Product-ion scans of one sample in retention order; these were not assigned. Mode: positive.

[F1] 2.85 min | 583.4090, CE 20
119.0843 340
133.0997 433
165.0903 336
187.1408 504
221.1439 575
299.2041 340
491.3496 553
492.3259 514
492.3488 317
583.4055 999

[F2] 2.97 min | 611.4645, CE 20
119.0855 288
121.1007 387
123.1136 298
131.0832 324
134.0986 858
161.1361 288
259.2074 447
401.3325 291
475.3182 252
611.4621 999

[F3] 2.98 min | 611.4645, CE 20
119.0815 999
147.1107 537
157.0963 792
159.1172 726
171.1239 553
173.1315 652
203.9642 503
209.1349 644
227.1814 694
259.1988 702

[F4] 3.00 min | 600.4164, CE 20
107.0851 872
119.0865 591
133.0989 587
145.0998 965
157.0983 999
159.1170 459
165.0913 466
197.1342 659
221.1480 387
221.1591 724

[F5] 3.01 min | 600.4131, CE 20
107.0889 332
121.1011 385
133.1035 375
157.0992 365
165.0932 546
171.1166 341
183.1168 335
195.1139 359
197.1318 353
221.1535 999

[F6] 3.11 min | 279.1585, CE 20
121.0261 163
121.0658 15
122.0253 14
134.0952 14
144.0723 21
149.0173 406
149.0243 999
150.0279 132
201.0488 18

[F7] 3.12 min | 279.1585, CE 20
108.8991 31
121.0190 61
121.0259 66
121.0338 39
134.0992 13
149.0229 999
150.0252 60
201.0558 19
205.1935 16
223.1111 17

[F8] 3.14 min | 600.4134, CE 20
115.0474 999
145.0993 197
163.1150 257
165.0951 166
185.1266 257
221.1540 802
287.2047 210
440.2836 412
454.2494 305
600.4083 189

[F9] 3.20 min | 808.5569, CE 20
335.2531 977
336.2501 288
351.2469 469
351.2677 376
387.2979 241
611.4668 999
612.4476 252
612.4732 270
666.5425 256
667.5321 782

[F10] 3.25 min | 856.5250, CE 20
243.2061 211
261.2155 277
303.2551 159
333.2406 165
335.2564 999
336.2562 436
595.4593 330
596.4882 158
613.4972 326
614.4703 160

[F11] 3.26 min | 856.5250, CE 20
184.0528 311
243.2085 256
259.2192 642
261.2268 305
335.2632 999
561.2668 337
595.4517 380
613.4886 380
796.4704 268
856.5176 317

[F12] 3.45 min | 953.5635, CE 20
556.1971 496
557.1778 150
557.2041 248
558.1979 139
569.2002 31
629.2236 999
630.1959 181
630.2258 584
631.1922 31
631.2344 296

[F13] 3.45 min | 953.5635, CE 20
421.2332 78
556.1948 334
557.1994 210
558.1930 74
569.2083 32
629.2234 999
630.2214 437
631.2238 230
677.2598 42
953.5601 325

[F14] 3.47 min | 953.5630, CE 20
335.2556 999
336.2592 213
556.1941 488
595.4683 167
613.4768 649
614.5139 164
629.2150 813
630.2286 456
631.2169 248
953.5565 395

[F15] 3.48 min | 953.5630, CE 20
259.2047 82
261.2209 175
333.2418 107
335.2561 999
336.2589 195
337.2721 169
595.4684 280
596.4741 82
613.4801 920
614.4843 359

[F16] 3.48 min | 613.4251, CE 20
109.1007 475
119.0837 763
121.1002 715
133.0988 999
135.1158 505
145.1012 487
147.1180 512
173.1279 892
210.1355 580
335.2497 667

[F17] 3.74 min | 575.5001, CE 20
109.0999 271
121.1013 114
123.1083 99
123.1149 104
133.1033 126
135.1194 163
176.1555 117
239.2324 121
419.3271 126
575.4941 999

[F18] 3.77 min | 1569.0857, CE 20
335.2550 402
336.2608 119
337.2717 107
595.4678 163
613.4795 999
614.4829 579
615.4872 123
792.5574 727
793.5595 561
794.5637 179

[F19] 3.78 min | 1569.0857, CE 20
335.2567 360
336.2605 128
337.2714 106
595.4705 150
613.4794 999
614.4822 557
615.4863 112
792.5576 633
793.5599 500
794.5629 121

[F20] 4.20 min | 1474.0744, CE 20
184.0748 159
758.5624 999
759.5670 375
760.5646 52
1474.0735 209

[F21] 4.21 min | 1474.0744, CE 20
184.0734 124
758.5613 999
759.5646 353
760.5502 18
760.5795 20
1474.0610 111

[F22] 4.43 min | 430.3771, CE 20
121.0616 144
122.0796 144
135.0818 162
138.1036 150
165.0888 761
165.0977 999
191.1158 254
203.1152 398
205.1313 190
430.3805 508

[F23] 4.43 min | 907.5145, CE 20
569.1994 999
570.2011 518
571.2015 228
597.1947 314
598.1956 184
628.2116 174
629.2185 727
630.2228 420
631.2199 172
907.5177 251

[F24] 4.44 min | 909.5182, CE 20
569.1985 958
570.2021 999
571.2003 587
597.1951 299
598.1964 347
599.1960 191
629.2174 698
630.2198 844
631.2198 429
909.5125 255

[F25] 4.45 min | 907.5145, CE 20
569.1981 999
570.2017 494
571.1987 231
597.1925 322
598.1960 172
628.2097 192
629.2186 758
630.2208 427
631.2191 206
907.5138 285

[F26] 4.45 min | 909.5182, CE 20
569.2003 899
570.2020 999
571.2019 551
597.1939 273
598.1982 323
599.1953 195
629.2193 725
630.2224 859
631.2228 448
909.5168 240

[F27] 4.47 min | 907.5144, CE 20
569.2010 999
570.2038 465
571.2029 207
597.1941 310
598.1984 155
628.2139 190
629.2195 765
630.2235 405
631.2233 169
907.5149 250

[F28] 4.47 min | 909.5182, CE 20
569.1990 893
570.2025 999
571.2007 559
597.1928 282
598.1963 286
599.1957 174
629.2178 700
630.2209 817
631.2207 500
909.5193 229

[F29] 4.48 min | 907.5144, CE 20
569.1992 999
570.2027 517
571.2002 246
597.1929 335
598.1965 170
628.2125 197
629.2189 794
630.2225 448
631.2219 196
907.5154 302

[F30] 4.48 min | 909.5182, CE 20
569.2005 938
570.2025 999
571.2007 567
572.2043 203
597.1929 260
598.1970 355
629.2180 719
630.2215 889
631.2193 471
909.5162 246

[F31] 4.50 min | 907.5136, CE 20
569.1989 999
570.2035 531
571.2016 227
597.1945 324
598.1960 182
628.2127 203
629.2194 873
630.2213 491
631.2189 198
907.5153 314

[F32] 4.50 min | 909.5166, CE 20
569.1992 843
570.2007 999
571.2021 585
572.1964 164
597.1964 276
598.1972 292
629.2197 661
630.2222 824
631.2205 475
909.5142 269

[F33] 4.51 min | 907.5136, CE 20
569.2004 999
570.2032 490
571.2008 227
597.1957 320
598.1963 175
628.2129 199
629.2191 774
630.2221 452
631.2193 190
907.5165 303

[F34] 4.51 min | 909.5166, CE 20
569.1975 881
570.2032 999
571.2034 538
597.1987 234
598.1960 333
628.2098 131
629.2186 722
630.2202 884
631.2223 482
909.5222 202

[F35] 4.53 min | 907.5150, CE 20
569.1999 999
570.2038 505
571.2025 217
597.1938 308
598.2014 129
628.2125 193
629.2201 913
630.2242 444
631.2196 178
907.5186 302

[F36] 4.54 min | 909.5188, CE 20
541.2032 144
569.1997 808
570.2011 999
571.2022 448
598.1984 221
599.1943 191
629.2200 568
630.2219 802
631.2189 535
909.5172 201

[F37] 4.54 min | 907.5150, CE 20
569.2032 999
570.2040 465
571.2011 241
597.1982 227
598.2000 146
628.2263 117
629.2217 858
630.2216 435
631.2252 200
907.5168 346

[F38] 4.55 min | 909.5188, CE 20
569.2062 907
570.2052 999
571.2023 668
572.2053 141
599.2036 233
629.2192 869
630.2247 745
631.2195 373
632.2179 148
909.5100 410

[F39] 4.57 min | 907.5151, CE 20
569.1898 466
569.2178 375
570.1850 268
570.2155 316
571.1957 240
628.2137 212
629.2167 999
630.2256 365
631.2349 209
907.5155 322

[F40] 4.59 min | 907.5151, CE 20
569.2036 999
570.2039 717
571.1920 344
597.1889 522
598.2037 248
599.1860 212
628.2131 342
629.2184 993
630.2158 647
907.5037 341

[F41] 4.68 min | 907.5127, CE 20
541.1939 99
569.1973 999
570.2029 439
571.2184 149
628.2137 444
629.2183 987
629.2473 246
630.2213 548
631.2164 227
907.5101 213

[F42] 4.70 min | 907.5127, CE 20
541.2040 176
569.1999 809
570.2019 490
571.1989 169
601.2190 87
628.2125 453
629.2184 999
630.2190 443
631.2194 186
907.5182 131

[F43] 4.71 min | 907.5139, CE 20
541.2111 166
569.1980 882
570.2031 472
571.1954 197
601.2177 72
628.2104 522
629.2183 999
630.2231 612
631.2233 186
907.5150 172

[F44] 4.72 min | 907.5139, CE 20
541.2045 135
569.1983 736
570.2012 325
571.2092 111
601.2209 94
628.2138 392
629.2200 999
630.2197 554
631.2241 175
907.5148 219

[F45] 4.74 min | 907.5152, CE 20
541.2071 235
569.2010 886
570.2031 442
571.2036 94
601.2213 96
628.2133 465
629.2213 999
630.2214 487
631.2291 211
907.5192 184

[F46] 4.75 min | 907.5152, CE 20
541.2023 203
569.2000 933
570.2042 484
571.2075 248
628.2134 611
629.2165 999
630.2150 620
631.2017 169
631.2347 133
907.5170 206

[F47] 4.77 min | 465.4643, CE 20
109.0955 60
109.1067 142
111.1138 37
121.0974 56
123.1214 38
135.0824 45
137.1401 38
149.1387 31
367.6644 29
465.4618 999

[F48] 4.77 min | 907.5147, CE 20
569.1705 285
569.1957 712
570.1898 252
570.2153 261
571.2126 184
628.2122 635
629.2099 999
629.2578 197
630.1990 244
630.2264 474

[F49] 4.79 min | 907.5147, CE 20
541.2045 259
569.1966 999
570.1994 476
570.2241 176
571.1989 114
628.2133 392
629.1817 226
629.2162 828
630.2172 349
631.2348 329

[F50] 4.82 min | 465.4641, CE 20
109.1014 116
111.1141 46
121.1027 64
123.1204 81
127.1114 55
135.1137 110
137.1362 80
164.1588 43
169.1609 61
465.4615 999

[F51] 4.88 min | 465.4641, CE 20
107.0882 125
109.0983 999
109.1098 347
123.1115 136
128.1111 114
137.1379 152
155.1382 684
267.1137 375
275.2626 114
447.4729 304

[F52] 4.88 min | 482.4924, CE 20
109.0965 832
109.1060 999
123.1108 274
137.1215 245
137.1304 227
155.1421 939
239.2432 776
448.4662 245
465.4672 391
466.4457 356

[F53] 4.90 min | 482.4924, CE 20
107.0895 235
109.0950 434
109.1033 179
111.1137 105
123.1198 175
155.1419 326
239.2182 999
239.2385 777
448.4442 161
465.4597 221

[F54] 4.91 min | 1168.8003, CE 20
280.2692 73
646.6105 106
664.6225 337
665.6287 135
682.6362 999
683.5225 64
683.6161 162
683.6429 369
684.6310 66
1168.7875 48

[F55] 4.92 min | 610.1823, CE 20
147.0622 207
221.0844 409
266.9979 287
267.0125 175
267.9962 272
281.0503 309
355.0675 999
356.0727 199
357.0664 160
400.9816 155

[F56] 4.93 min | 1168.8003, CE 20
113.0532 48
161.1273 65
664.6216 565
665.6149 119
665.6508 115
682.4933 45
682.6322 999
682.6995 71
683.6304 677
684.6545 59

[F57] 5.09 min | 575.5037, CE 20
107.0834 175
109.0990 512
109.1083 154
137.0957 153
137.1322 100
163.1451 238
239.2331 136
263.2328 144
313.2691 129
575.5057 999

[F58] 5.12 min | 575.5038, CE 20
107.0841 78
109.0974 252
109.1044 93
121.1057 122
137.1272 150
147.1167 67
203.1730 189
245.2198 80
263.2325 64
575.5046 999

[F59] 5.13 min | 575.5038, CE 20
105.0692 272
119.0774 61
121.0994 67
123.1118 121
162.1294 54
249.1808 52
263.2361 123
358.2801 52
556.4993 62
575.5083 999

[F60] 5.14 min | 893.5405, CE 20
555.2206 999
556.2241 435
557.2274 188
583.2174 229
614.2360 335
615.2427 763
616.2240 108
616.2479 372
617.2454 139
893.5423 330

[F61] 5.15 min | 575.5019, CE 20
109.0959 103
109.1013 176
111.1155 114
123.1121 69
153.1299 80
239.2343 69
265.2528 94
313.2793 76
355.8001 73
575.5025 999

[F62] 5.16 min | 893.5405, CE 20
555.2221 999
556.2247 521
557.2244 249
583.2170 243
584.2183 125
614.2360 349
615.2422 879
616.2447 512
617.2445 196
893.5428 427

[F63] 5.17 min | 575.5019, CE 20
133.0886 298
163.1327 283
575.4965 999

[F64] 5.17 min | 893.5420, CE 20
555.2221 999
556.2250 536
557.2228 228
583.2160 267
584.2210 140
614.2363 360
615.2420 893
616.2443 479
617.2431 192
893.5424 375

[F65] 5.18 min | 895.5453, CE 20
555.2217 794
556.2245 999
557.2239 592
583.2180 184
584.2192 262
614.2347 246
615.2417 831
616.2443 932
617.2432 537
895.5443 355

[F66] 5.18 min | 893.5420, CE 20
555.2220 999
556.2256 510
557.2246 215
583.2164 241
584.2192 141
614.2350 394
615.2428 929
616.2437 480
617.2447 195
893.5410 380

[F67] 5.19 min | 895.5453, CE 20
555.2233 745
556.2252 999
557.2240 549
583.2183 186
584.2203 227
614.2368 224
615.2410 774
616.2437 969
617.2444 526
895.5461 339

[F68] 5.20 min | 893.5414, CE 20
555.2220 999
556.2255 501
557.2242 239
583.2172 260
584.2196 136
614.2365 454
615.2426 943
616.2447 525
617.2437 210
893.5427 400

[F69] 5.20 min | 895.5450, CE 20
555.2220 797
556.2245 999
557.2242 565
583.2147 206
584.2198 292
614.2358 223
615.2412 831
616.2437 960
617.2432 501
895.5446 349

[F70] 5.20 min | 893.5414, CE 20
555.2215 999
556.2255 508
557.2240 238
583.2163 260
584.2205 140
614.2365 453
615.2411 948
616.2437 497
617.2441 199
893.5405 389

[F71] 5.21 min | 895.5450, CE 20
555.2219 754
556.2256 999
557.2233 556
583.2186 194
584.2208 280
614.2372 250
615.2412 805
616.2438 978
617.2430 532
895.5447 360

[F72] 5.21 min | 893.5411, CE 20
555.2222 999
556.2253 481
557.2245 228
583.2178 252
584.2210 122
614.2358 498
615.2422 963
616.2439 501
617.2440 200
893.5424 397

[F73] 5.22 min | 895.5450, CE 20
555.2227 732
556.2256 919
557.2241 539
583.2189 195
584.2195 239
614.2348 217
615.2410 798
616.2448 999
617.2444 520
895.5425 336

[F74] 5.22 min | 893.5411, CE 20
555.2226 993
556.2254 523
557.2251 235
583.2174 248
584.2214 137
614.2357 525
615.2421 999
616.2441 509
617.2442 201
893.5396 428

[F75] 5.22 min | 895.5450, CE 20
555.2224 722
556.2242 963
557.2250 534
583.2163 186
584.2206 268
614.2386 247
615.2414 799
616.2445 999
617.2448 471
895.5466 320

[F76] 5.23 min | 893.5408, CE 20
555.2219 999
556.2250 492
557.2225 231
583.2161 260
584.2209 130
614.2357 532
615.2410 978
616.2433 525
617.2435 211
893.5411 443

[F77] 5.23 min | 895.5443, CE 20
555.2219 732
556.2247 941
557.2240 530
583.2177 202
584.2197 247
614.2353 221
615.2413 815
616.2425 999
617.2428 521
895.5444 374

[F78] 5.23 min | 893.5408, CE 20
555.2219 981
556.2246 502
557.2230 228
583.2166 243
584.2191 143
614.2347 540
615.2416 999
616.2443 537
617.2423 207
893.5400 448

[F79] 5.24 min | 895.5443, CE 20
555.2222 713
556.2245 999
557.2245 549
583.2150 186
584.2194 265
614.2333 227
615.2408 787
616.2440 996
617.2442 507
895.5438 359

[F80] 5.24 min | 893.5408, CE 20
555.2217 976
556.2241 494
557.2242 230
583.2170 253
584.2192 138
614.2356 561
615.2421 999
616.2421 534
617.2432 214
893.5409 443

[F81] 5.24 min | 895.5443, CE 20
555.2219 752
556.2244 967
557.2229 551
583.2148 197
584.2190 278
614.2363 242
615.2403 865
616.2427 999
617.2419 538
895.5441 386

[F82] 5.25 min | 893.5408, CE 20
555.2223 945
556.2244 509
557.2261 203
583.2163 246
584.2194 136
614.2348 545
615.2420 999
616.2426 525
617.2430 203
893.5409 416

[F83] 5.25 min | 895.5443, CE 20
555.2222 683
556.2255 898
557.2228 494
583.2155 170
584.2191 260
614.2392 221
615.2426 752
616.2437 999
617.2438 465
895.5450 332

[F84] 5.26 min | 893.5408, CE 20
555.2223 942
556.2251 491
557.2230 211
583.2169 242
584.2185 128
614.2365 559
615.2420 999
616.2431 548
617.2438 192
893.5399 413

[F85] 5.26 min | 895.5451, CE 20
555.2214 762
556.2245 980
557.2244 501
583.2153 200
584.2188 289
614.2351 229
615.2404 877
616.2430 999
617.2437 543
895.5444 348

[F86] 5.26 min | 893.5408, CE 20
555.2222 998
556.2242 478
557.2234 245
583.2175 249
584.2186 116
614.2357 566
615.2415 999
616.2433 509
617.2449 189
893.5416 420

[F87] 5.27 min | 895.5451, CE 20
555.2221 680
556.2246 885
557.2258 516
583.2182 200
584.2182 253
614.2374 243
615.2416 810
616.2437 999
617.2422 475
895.5427 339

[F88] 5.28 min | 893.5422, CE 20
555.2223 951
556.2264 479
557.2239 203
583.2162 246
584.2211 128
614.2369 575
615.2425 999
616.2444 516
617.2429 203
893.5417 430

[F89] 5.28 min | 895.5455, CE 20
555.2219 679
556.2261 906
557.2230 551
583.2189 165
584.2223 230
614.2361 229
615.2414 841
616.2431 999
617.2441 546
895.5461 371

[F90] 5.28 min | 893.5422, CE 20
555.2209 970
556.2242 493
557.2238 220
583.2165 245
584.2181 148
614.2349 619
615.2414 999
616.2429 533
617.2438 204
893.5415 455

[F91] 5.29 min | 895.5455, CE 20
555.2229 734
556.2246 934
557.2225 518
583.2156 210
584.2194 233
614.2364 234
615.2417 810
616.2438 999
617.2442 509
895.5436 363

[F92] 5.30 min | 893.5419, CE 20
555.2221 938
556.2260 493
557.2223 208
583.2149 251
584.2227 137
614.2356 623
615.2419 999
616.2441 584
617.2451 235
893.5417 450

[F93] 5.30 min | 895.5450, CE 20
555.2239 662
556.2256 921
557.2211 491
583.2202 201
584.2197 233
614.2366 213
615.2421 838
616.2425 999
617.2443 507
895.5452 385

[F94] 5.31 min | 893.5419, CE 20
555.2210 909
556.2245 463
557.2241 205
583.2140 223
584.2195 131
614.2374 619
615.2403 999
616.2449 535
617.2437 218
893.5418 418

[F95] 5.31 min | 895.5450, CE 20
555.2222 673
556.2218 999
557.2230 455
583.2172 158
584.2175 221
614.2308 182
615.2432 782
616.2445 963
617.2417 481
895.5455 287

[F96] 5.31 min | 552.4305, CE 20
121.1011 346
130.0649 400
145.0986 330
157.0942 999
173.1320 912
185.1298 361
209.1282 281
214.1723 272
224.1592 431
460.3676 276

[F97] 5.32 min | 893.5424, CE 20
555.2224 904
556.2269 481
557.2247 156
583.2158 207
584.2231 107
614.2363 582
615.2433 999
616.2448 521
617.2435 175
893.5418 363

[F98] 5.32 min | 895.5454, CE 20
555.2189 576
556.2256 963
557.2240 369
583.2166 176
584.2228 187
614.2330 217
615.2383 766
616.2439 999
617.2426 445
895.5458 320

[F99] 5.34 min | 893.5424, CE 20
555.2218 888
556.2208 511
557.2202 228
583.2156 162
584.2253 135
614.2357 639
615.2432 999
616.2419 543
617.2471 166
893.5406 451

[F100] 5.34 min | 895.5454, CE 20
555.2211 603
556.2281 958
557.2247 445
558.2263 189
584.2218 256
615.2299 480
615.2570 313
616.2390 999
617.2512 318
895.5433 297

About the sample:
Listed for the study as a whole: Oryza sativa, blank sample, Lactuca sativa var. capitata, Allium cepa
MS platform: Waters Xevo G2 Q-Tof
Sample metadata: growth med: soil (promix and vermiculite); tissue: leaf, stem; organism: Allium tuberosum
Study: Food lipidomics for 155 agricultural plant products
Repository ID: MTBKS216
